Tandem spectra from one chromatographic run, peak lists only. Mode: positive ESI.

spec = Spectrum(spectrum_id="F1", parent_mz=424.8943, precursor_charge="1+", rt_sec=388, mz=[158.9439, 407.1397, 406.1203, 415.8202, 311.0209, 331.0007, 408.1093, 310.0784, 383.9014, 416.6956], intensity=[100, 45, 22, 11, 10, 10, 9, 8, 6, 5])

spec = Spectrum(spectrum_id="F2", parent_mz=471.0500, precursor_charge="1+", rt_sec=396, mz=[357.0386, 453.1037, 336.9564, 453.9810, 441.2950, 377.9838, 411.1744], intensity=[100, 12, 12, 6, 6, 4, 4])

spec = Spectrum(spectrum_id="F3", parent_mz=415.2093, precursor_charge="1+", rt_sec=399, mz=[119.0384, 295.0667, 397.1312, 277.0593, 126.9557, 133.0020, 398.0482, 279.0891, 91.0264, 406.8035], intensity=[100, 26, 14, 7, 6, 6, 5, 4, 3, 3])

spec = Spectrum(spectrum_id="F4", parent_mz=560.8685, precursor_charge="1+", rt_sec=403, mz=[543.3397, 158.9086, 542.2935, 551.7284, 446.9505, 544.3722, 425.0038, 525.2524, 552.8369, 517.2902], intensity=[100, 44, 22, 20, 20, 17, 12, 12, 12, 11])

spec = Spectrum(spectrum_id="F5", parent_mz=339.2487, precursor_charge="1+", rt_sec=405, mz=[321.1235, 269.1256, 211.0741, 322.2075, 293.2044, 279.1772, 304.3230, 225.0933, 303.2464, 165.0443], intensity=[100, 79, 36, 32, 17, 16, 12, 11, 11, 10])

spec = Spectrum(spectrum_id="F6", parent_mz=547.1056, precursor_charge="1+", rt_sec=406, mz=[433.1058, 530.1512, 529.1984, 505.8330, 538.1061, 538.9124, 487.1348, 517.2726, 503.2437, 511.4173], intensity=[100, 41, 31, 11, 9, 9, 7, 5, 4, 3])

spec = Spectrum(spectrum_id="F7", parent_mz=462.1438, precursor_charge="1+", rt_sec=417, mz=[445.0785, 444.1306, 427.1439, 453.7409, 453.0084, 420.9192, 367.9520, 348.0107, 432.2109, 445.7926], intensity=[100, 61, 29, 10, 8, 7, 7, 6, 6, 5])

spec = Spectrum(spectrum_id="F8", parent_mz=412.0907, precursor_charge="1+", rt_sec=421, mz=[394.1868, 395.1070, 403.0408, 403.9853, 366.1594, 227.0022, 393.3387, 323.3126, 368.1867, 377.1878], intensity=[100, 74, 17, 14, 14, 14, 13, 11, 10, 9])

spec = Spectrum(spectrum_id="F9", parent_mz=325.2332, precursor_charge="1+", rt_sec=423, mz=[255.0963, 211.0786, 307.1184, 308.1426, 209.0441, 165.0600, 279.1758, 269.1388], intensity=[100, 36, 22, 8, 8, 7, 5, 3])

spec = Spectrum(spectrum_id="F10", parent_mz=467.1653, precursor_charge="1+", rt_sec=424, mz=[449.1069, 353.0623, 432.2522, 333.0362, 450.1248, 437.1094, 423.2754, 431.2980, 407.2036, 450.9098], intensity=[100, 74, 47, 46, 42, 18, 17, 10, 10, 9])

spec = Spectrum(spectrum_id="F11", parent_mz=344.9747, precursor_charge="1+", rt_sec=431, mz=[327.1277, 326.1607, 328.1339, 329.0003, 299.2282, 309.2706, 317.1091, 288.1947, 289.2451, 173.0356], intensity=[100, 21, 17, 12, 7, 6, 5, 5, 4, 3])

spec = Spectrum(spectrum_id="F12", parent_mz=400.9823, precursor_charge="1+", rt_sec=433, mz=[383.2110, 329.1183, 201.0935, 355.1426, 365.1619, 371.2092, 384.1828, 386.0032, 382.3407, 299.0491], intensity=[100, 36, 26, 23, 20, 20, 20, 15, 15, 11])

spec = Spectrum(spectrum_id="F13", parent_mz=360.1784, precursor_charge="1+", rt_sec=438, mz=[343.1142, 193.0403, 342.1649, 325.0688, 283.1230, 278.0020, 314.2151, 239.0876, 316.1432, 297.0696], intensity=[100, 100, 94, 27, 26, 16, 15, 14, 11, 11])

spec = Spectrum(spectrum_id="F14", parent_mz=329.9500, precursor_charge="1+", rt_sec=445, mz=[312.1314, 313.1169, 311.1773, 288.8320, 320.7732, 253.9841, 284.2971, 269.1247, 270.2597, 273.1993], intensity=[100, 79, 76, 29, 11, 10, 8, 8, 7, 6])

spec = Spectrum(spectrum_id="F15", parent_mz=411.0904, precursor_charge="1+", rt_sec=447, mz=[393.2188, 365.2070, 394.2154, 401.9724, 375.1829, 369.0325, 265.1765, 297.1570, 367.1866, 369.9379], intensity=[100, 55, 26, 16, 15, 13, 11, 10, 9, 9])

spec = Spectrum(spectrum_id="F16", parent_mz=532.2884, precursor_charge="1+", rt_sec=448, mz=[523.3643, 514.3090, 515.2308, 502.2274, 497.2125, 445.1642, 524.3503, 504.2336, 472.2555, 515.9537], intensity=[100, 83, 81, 40, 32, 19, 18, 16, 14, 12])

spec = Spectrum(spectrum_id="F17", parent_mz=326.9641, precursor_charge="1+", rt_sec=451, mz=[309.1376, 251.0424, 269.1461, 308.1706, 281.1607, 256.1160, 253.1326, 233.1223, 133.0949, 310.1137], intensity=[100, 62, 17, 17, 17, 10, 9, 9, 7, 7])

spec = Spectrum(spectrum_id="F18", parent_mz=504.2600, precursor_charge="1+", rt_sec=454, mz=[445.1862, 487.1827, 486.2543, 469.1135, 427.1786, 495.8541, 495.1711, 462.8737, 458.3008, 281.0804], intensity=[100, 39, 34, 25, 14, 11, 10, 7, 5, 5])

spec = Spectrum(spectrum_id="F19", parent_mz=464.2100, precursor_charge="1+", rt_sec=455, mz=[447.1420, 446.0692, 455.7283, 422.7648, 455.0798, 429.1537, 404.1492, 428.2503, 408.2998, 420.2926], intensity=[100, 59, 17, 11, 11, 10, 7, 5, 4, 4])

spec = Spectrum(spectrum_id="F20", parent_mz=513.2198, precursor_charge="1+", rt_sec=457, mz=[495.2512, 496.0569, 471.8267, 483.2859, 504.9861, 504.0578, 445.2585, 494.4927, 441.2383, 399.1090], intensity=[100, 86, 76, 54, 31, 28, 27, 25, 21, 19])

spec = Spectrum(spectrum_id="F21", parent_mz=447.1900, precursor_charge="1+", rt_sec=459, mz=[431.0607, 429.1677, 430.1077, 119.0287, 438.8224, 120.0449, 401.2272, 412.1568, 417.2617, 174.8404], intensity=[100, 83, 29, 19, 12, 10, 10, 9, 9, 8])

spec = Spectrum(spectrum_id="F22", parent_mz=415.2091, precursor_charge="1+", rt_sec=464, mz=[119.0285, 295.0841, 397.1795, 227.0722, 277.0664, 127.0647, 132.9842, 398.1067, 279.1380, 247.0764], intensity=[100, 30, 28, 11, 8, 7, 6, 5, 4, 3])

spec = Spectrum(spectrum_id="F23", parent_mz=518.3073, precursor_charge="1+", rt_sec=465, mz=[501.2424, 500.2480, 483.1494, 477.8069, 445.0025, 509.1765, 509.9716, 239.1090, 507.0866, 431.1020], intensity=[100, 86, 40, 29, 28, 25, 24, 18, 17, 16])

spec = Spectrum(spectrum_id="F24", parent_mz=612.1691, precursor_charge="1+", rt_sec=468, mz=[357.0287, 594.3747, 595.2215, 355.0390, 577.1126, 356.0692, 596.0964, 579.2196, 568.2925, 603.3483], intensity=[100, 73, 70, 50, 39, 37, 13, 11, 11, 11])

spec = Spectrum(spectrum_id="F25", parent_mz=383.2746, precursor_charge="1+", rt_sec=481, mz=[269.1291, 313.1634, 165.0395, 209.0553, 247.1423, 337.1840, 269.7409, 365.1755], intensity=[100, 50, 30, 27, 12, 7, 5, 5])

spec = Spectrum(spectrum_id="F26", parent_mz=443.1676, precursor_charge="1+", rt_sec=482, mz=[425.1878, 309.0496, 119.0229, 413.2181, 291.0600, 293.0820, 132.9916, 279.0548, 434.4810, 158.9137], intensity=[100, 97, 62, 24, 21, 17, 15, 15, 13, 11])

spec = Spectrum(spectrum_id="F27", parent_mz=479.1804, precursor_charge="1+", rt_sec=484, mz=[461.1238, 119.0083, 462.0712, 251.0851, 397.2136, 361.0611, 279.0682, 343.0829, 418.7749, 379.1712], intensity=[100, 75, 44, 42, 41, 40, 36, 10, 8, 7])

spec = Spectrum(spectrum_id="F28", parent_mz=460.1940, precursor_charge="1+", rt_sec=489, mz=[443.1529, 442.1985, 377.9787, 418.8987, 380.0813, 414.1855, 415.3000, 451.8430, 418.1557, 425.1907], intensity=[100, 26, 21, 12, 9, 9, 6, 6, 5, 4])

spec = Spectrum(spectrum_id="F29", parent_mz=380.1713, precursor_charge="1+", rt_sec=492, mz=[299.0155, 309.2027, 265.1762, 180.9794, 242.9548, 233.1498, 310.2046, 198.9889, 198.9638, 266.1823], intensity=[100, 71, 51, 41, 29, 26, 23, 20, 19, 18])

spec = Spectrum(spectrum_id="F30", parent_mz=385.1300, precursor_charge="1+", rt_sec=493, mz=[165.0874, 166.0916, 270.1739, 220.9714, 269.1706, 209.1132, 202.9610, 248.1685, 210.1177, 166.0801], intensity=[100, 44, 36, 29, 23, 14, 13, 9, 8, 7])

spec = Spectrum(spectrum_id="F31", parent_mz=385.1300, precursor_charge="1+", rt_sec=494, mz=[302.9916, 270.1312, 220.9289, 367.1945, 314.1514, 269.1304], intensity=[100, 11, 11, 10, 5, 5])

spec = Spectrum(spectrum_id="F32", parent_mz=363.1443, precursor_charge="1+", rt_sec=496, mz=[251.0453, 307.1075, 344.9740, 269.0789, 233.1494, 293.1715, 151.0714, 326.9648, 293.0840, 317.2059], intensity=[100, 70, 51, 19, 11, 9, 8, 7, 7, 7])

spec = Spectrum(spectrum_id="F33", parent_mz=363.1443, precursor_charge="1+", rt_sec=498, mz=[345.0788, 307.0790, 327.0551, 346.0991, 247.1227, 317.2196, 293.1448, 265.1666, 335.1868, 281.2314], intensity=[100, 94, 35, 26, 17, 13, 8, 7, 7, 6])

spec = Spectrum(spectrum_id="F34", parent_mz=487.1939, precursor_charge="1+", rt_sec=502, mz=[119.0183, 469.2212, 470.1626, 478.5541, 441.2383, 487.1883, 431.3008, 367.1571, 443.1854, 457.1737], intensity=[100, 53, 19, 16, 9, 8, 7, 6, 6, 5])

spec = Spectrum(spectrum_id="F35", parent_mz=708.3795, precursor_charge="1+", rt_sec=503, mz=[690.3680, 691.3492, 673.4056, 619.3216, 601.3721, 699.5471, 523.4528, 529.2997, 662.2604, 664.2397], intensity=[100, 71, 37, 23, 21, 18, 17, 16, 9, 8])

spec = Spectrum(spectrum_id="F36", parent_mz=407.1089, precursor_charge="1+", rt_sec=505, mz=[325.0000, 389.1675, 390.1570, 351.1002, 398.7680, 371.1005, 242.9342, 361.2614, 398.0833, 260.1801], intensity=[100, 93, 21, 19, 11, 8, 7, 7, 7, 7])

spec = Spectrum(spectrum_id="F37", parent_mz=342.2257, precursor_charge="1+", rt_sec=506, mz=[324.1572, 281.1497, 325.1575, 326.9535, 307.1600, 270.0990, 296.1324, 133.0778, 286.2716, 285.2116], intensity=[100, 56, 38, 22, 15, 11, 8, 7, 6, 6])

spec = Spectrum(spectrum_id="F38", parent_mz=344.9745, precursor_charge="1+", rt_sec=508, mz=[327.1673, 173.0531, 328.1581, 328.9631, 155.0636, 326.2563, 217.0431, 289.0789, 241.0688, 285.1713], intensity=[100, 25, 22, 18, 16, 15, 13, 12, 11, 10])

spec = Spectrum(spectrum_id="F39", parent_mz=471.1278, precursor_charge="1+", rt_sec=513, mz=[453.2186, 454.1945, 441.2240, 371.2274, 462.1069, 401.2964, 462.7516, 435.1237, 244.1482, 426.9604], intensity=[100, 35, 32, 18, 15, 15, 12, 11, 10, 10])

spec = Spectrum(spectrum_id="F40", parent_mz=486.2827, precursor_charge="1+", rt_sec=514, mz=[263.0431, 102.1267, 373.6503, 133.0647, 139.1258, 129.9114, 305.1467, 441.1502, 157.1963, 281.2114], intensity=[100, 86, 55, 55, 51, 50, 50, 49, 49, 47])

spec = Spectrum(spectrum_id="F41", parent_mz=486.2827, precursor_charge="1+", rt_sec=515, mz=[468.2304, 469.2386, 413.1142, 451.2693, 477.9776, 301.0581, 477.2079, 442.2599, 372.2682, 440.2470], intensity=[100, 88, 17, 17, 13, 13, 12, 12, 11, 11])

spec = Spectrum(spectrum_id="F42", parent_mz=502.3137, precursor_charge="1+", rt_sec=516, mz=[119.0849, 120.0880, 442.2206, 418.1919, 485.1208, 133.0846, 133.0642, 361.2694, 121.0277, 395.0647], intensity=[100, 38, 36, 31, 26, 25, 24, 24, 23, 23])

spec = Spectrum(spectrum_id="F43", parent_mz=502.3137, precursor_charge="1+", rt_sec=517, mz=[485.2258, 484.2134, 472.2038, 493.9573, 361.2285, 493.2085, 467.2124, 429.1588, 459.1887, 456.2155], intensity=[100, 86, 28, 27, 27, 24, 17, 10, 10, 9])

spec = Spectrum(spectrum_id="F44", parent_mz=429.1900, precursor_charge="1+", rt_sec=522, mz=[119.0115, 411.1827, 340.9619, 318.8744, 279.0547], intensity=[100, 30, 10, 5, 5])

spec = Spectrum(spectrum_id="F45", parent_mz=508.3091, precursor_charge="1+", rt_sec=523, mz=[473.2496, 491.2211, 490.2406, 499.4417, 464.3277, 465.2381, 421.2987, 428.1421, 452.2211, 491.8286], intensity=[100, 42, 21, 8, 6, 6, 6, 4, 4, 3])

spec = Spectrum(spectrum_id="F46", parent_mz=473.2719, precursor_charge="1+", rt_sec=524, mz=[401.1923, 455.2308, 273.1456, 201.0596, 255.1300, 327.2137, 183.0792, 456.1044, 329.0921, 345.2549], intensity=[100, 67, 52, 44, 39, 8, 5, 4, 4, 3])

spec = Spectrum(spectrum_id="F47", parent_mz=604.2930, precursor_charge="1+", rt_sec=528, mz=[569.2615, 587.2573, 513.2013, 586.4030, 531.1225, 543.2456, 525.2523, 485.1999, 469.2535, 487.2399], intensity=[100, 58, 34, 14, 12, 12, 9, 8, 7, 6])

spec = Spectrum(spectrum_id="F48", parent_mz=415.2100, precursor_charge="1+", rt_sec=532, mz=[119.0229, 398.1266, 295.0684, 397.1389, 230.0426, 229.0182, 126.9625, 277.0417, 133.0069, 209.1074], intensity=[100, 38, 26, 23, 10, 9, 7, 7, 5, 4])

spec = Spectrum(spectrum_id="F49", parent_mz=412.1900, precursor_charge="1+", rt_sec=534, mz=[227.0820, 209.1160, 135.0796, 133.0640], intensity=[100, 29, 11, 5])

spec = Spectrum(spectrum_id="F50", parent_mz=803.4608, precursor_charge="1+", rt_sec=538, mz=[501.2473, 618.5097, 741.4222, 785.4669, 519.2676, 483.2224, 768.4237, 786.4388, 617.7411, 329.1988], intensity=[100, 55, 40, 21, 6, 6, 6, 6, 6, 5])

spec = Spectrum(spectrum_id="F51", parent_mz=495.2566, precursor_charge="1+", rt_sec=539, mz=[477.2138, 395.2146, 327.1240, 221.0316, 478.1655, 377.1301, 439.1525, 415.0834, 277.0967, 347.2011], intensity=[100, 85, 49, 22, 18, 8, 8, 7, 6, 6])

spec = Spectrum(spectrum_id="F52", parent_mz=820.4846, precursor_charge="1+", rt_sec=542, mz=[803.4510, 802.5647, 635.5062, 785.3632, 793.8084, 794.5573, 621.5562, 617.6450, 517.3022, 706.0172], intensity=[100, 77, 73, 20, 12, 11, 10, 7, 7, 4])

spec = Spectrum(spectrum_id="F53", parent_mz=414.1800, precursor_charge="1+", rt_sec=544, mz=[397.1256, 229.0246, 209.0889, 396.2330, 228.0560], intensity=[100, 69, 19, 6, 3])

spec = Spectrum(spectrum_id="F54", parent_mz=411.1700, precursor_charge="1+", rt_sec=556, mz=[133.0641, 237.1109, 355.1734, 111.0436, 209.1161, 293.1732, 317.1157, 243.1003, 215.0906, 101.0593], intensity=[100, 68, 50, 22, 20, 14, 7, 6, 5, 5])

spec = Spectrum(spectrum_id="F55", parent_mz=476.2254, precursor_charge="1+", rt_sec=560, mz=[459.1867, 458.3055, 119.0212, 399.1281, 382.1445, 441.1518, 420.2090, 135.0062, 265.0482, 339.1577], intensity=[100, 11, 11, 11, 9, 9, 8, 5, 4, 4])

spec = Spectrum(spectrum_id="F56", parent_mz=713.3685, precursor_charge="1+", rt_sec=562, mz=[695.4135, 696.3857, 678.4285, 704.6016, 615.5449, 677.4521, 683.3360, 641.3494, 523.3891, 497.3399], intensity=[100, 54, 34, 24, 17, 14, 12, 9, 9, 9])

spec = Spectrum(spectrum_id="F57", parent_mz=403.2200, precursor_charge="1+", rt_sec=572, mz=[331.1371, 201.0688, 203.0678, 202.0761, 330.1451, 385.1981, 313.1234, 329.1278, 312.1295, 386.0615], intensity=[100, 37, 34, 34, 29, 26, 19, 11, 6, 6])

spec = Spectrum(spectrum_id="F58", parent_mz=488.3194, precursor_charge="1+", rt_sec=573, mz=[470.2465, 471.2043, 453.1912, 445.1041, 442.1786, 479.4999, 394.0504, 377.1140, 259.1154, 386.1684], intensity=[100, 90, 43, 24, 23, 19, 18, 17, 16, 12])

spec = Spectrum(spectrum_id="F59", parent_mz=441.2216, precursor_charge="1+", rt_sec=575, mz=[422.3300, 423.2780, 211.1269, 210.1252, 227.1055, 213.1389, 424.2636, 196.1039, 405.2526, 214.1440], intensity=[100, 77, 17, 16, 14, 13, 12, 12, 12, 11])

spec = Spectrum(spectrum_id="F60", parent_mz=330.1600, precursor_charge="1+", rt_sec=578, mz=[312.1654, 230.1677, 313.1591, 202.0905, 201.0692, 295.1872, 274.0886, 210.1596, 311.1831, 294.2014], intensity=[100, 85, 66, 50, 29, 22, 18, 17, 17, 14])

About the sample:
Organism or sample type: Homo sapiens
Mass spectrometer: LTQ Orbitrap Velos
Preparation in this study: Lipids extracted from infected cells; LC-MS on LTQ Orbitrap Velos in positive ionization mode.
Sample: method: lipidomics, positive ionization, LTQ Orbitrap Velos; material: cells; treatment: mock infection; dose: MOI 5; strain: 2B4; time: 48 h post-infection
Study: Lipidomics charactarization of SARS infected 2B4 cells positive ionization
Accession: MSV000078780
